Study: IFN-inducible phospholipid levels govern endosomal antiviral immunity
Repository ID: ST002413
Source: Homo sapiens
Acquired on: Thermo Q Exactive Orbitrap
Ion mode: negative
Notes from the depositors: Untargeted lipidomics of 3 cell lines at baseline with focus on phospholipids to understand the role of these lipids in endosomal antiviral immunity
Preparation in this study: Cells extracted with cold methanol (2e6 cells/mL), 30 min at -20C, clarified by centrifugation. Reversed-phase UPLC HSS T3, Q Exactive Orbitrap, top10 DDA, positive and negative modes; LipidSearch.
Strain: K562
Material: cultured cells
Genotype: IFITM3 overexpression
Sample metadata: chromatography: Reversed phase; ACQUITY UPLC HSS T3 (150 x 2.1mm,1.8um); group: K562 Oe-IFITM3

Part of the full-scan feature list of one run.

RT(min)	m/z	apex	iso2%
6.07	430.338	3.8e3	-
6.08	283.229	1.3e4	-
6.08	165.837	4.4e3	-
6.09	415.320	1.6e4	-
6.09	407.225	1.4e4	-
6.09	501.149	8.6e3	-
6.09	328.194	8.3e3	-
6.09	255.247	7.2e3	-
6.09	570.135	6.7e3	-
6.09	283.249	4.5e3	-
6.09	550.082	4.2e3	-
6.09	411.096	4.0e3	-
6.09	301.239	4.0e3	-
6.09	171.027	3.9e3	-
6.09	429.335	2.2e4	-
6.09	583.152	8.3e3	-
6.09	498.265	7.9e3	-
6.09	503.148	6.9e3	-
6.09	172.830	6.2e3	-
6.09	409.168	5.5e3	-
6.09	170.082	5.5e3	-
6.09	243.161	5.2e3	-
6.09	326.169	4.9e3	-
6.09	295.138	4.6e3	-
6.09	495.142	4.5e3	-
6.09	153.092	4.2e3	-
6.09	190.888	4.2e3	-
6.09	506.150	3.8e3	-
6.09	244.824	3.8e3	-
6.10	407.267	1.2e4	-
6.10	197.155	1.2e4	-
6.10	502.147	9.7e3	-
6.10	651.378	7.9e3	-
6.10	196.902	7.6e3	-
6.10	381.115	7.6e3	-
6.10	487.132	6.0e3	-
6.10	489.229	5.9e3	-
6.10	492.167	5.8e3	-
6.10	194.989	4.8e3	-
6.10	437.109	4.7e3	-
6.10	325.797	4.5e3	-
6.10	165.103	4.0e3	-
6.10	403.129	3.8e3	-
6.11	425.111	2.4e4	-
6.11	217.879	8.2e3	-
6.11	483.175	7.3e3	-
6.11	198.865	6.0e3	-
6.11	385.141	5.5e3	-
6.11	279.165	4.8e3	-
6.11	216.880	4.3e3	-
6.11	236.105	4.1e3	-
6.13	183.012	2.5e4	-
6.13	673.360	1.4e4	-
6.13	489.192	1.2e4	-
6.13	182.950	9.1e3	-
6.13	209.850	8.0e3	-
6.13	426.138	5.5e3	-
6.13	569.136	5.0e3	-
6.13	246.825	4.6e3	-
6.13	209.130	4.6e3	-
6.13	167.071	4.5e3	-
6.13	184.859	4.5e3	-
6.13	465.129	4.4e3	-
6.13	214.847	4.4e3	-
6.13	271.862	4.4e3	-
6.13	335.191	4.3e3	-
6.13	243.825	4.3e3	-
6.13	197.082	3.8e3	-
6.13	557.180	3.8e3	-
6.14	465.104	1.9e4	-
6.14	383.145	1.8e4	-
6.14	475.177	1.2e4	-
6.14	325.154	9.2e3	-
6.14	423.163	7.7e3	-
6.14	465.148	5.3e3	-
6.14	445.145	5.1e3	-
6.14	585.149	5.1e3	-
6.14	204.941	4.8e3	-
6.15	150.067	2.5e4	-
6.15	488.131	1.1e4	-
6.15	1465.969	6.0e3	-
6.15	179.082	5.1e3	-
6.15	241.120	4.7e3	-
6.15	659.345	4.7e3	-
6.15	222.125	4.3e3	-
6.15	186.122	4.2e3	-
6.16	180.923	4.5e3	-
6.16	297.208	4.4e3	-
6.16	153.055	4.2e3	-
6.16	280.961	4.1e3	-
6.16	194.901	3.9e3	-
6.17	594.344	8.1e3	-
6.17	182.857	7.8e3	-
6.17	158.090	5.0e3	-
6.19	270.861	6.3e3	-
6.19	341.271	5.8e3	-
6.19	256.201	4.7e3	-
6.20	255.246	6.9e3	-
6.20	242.185	5.6e3	-
6.20	246.982	3.8e3	-
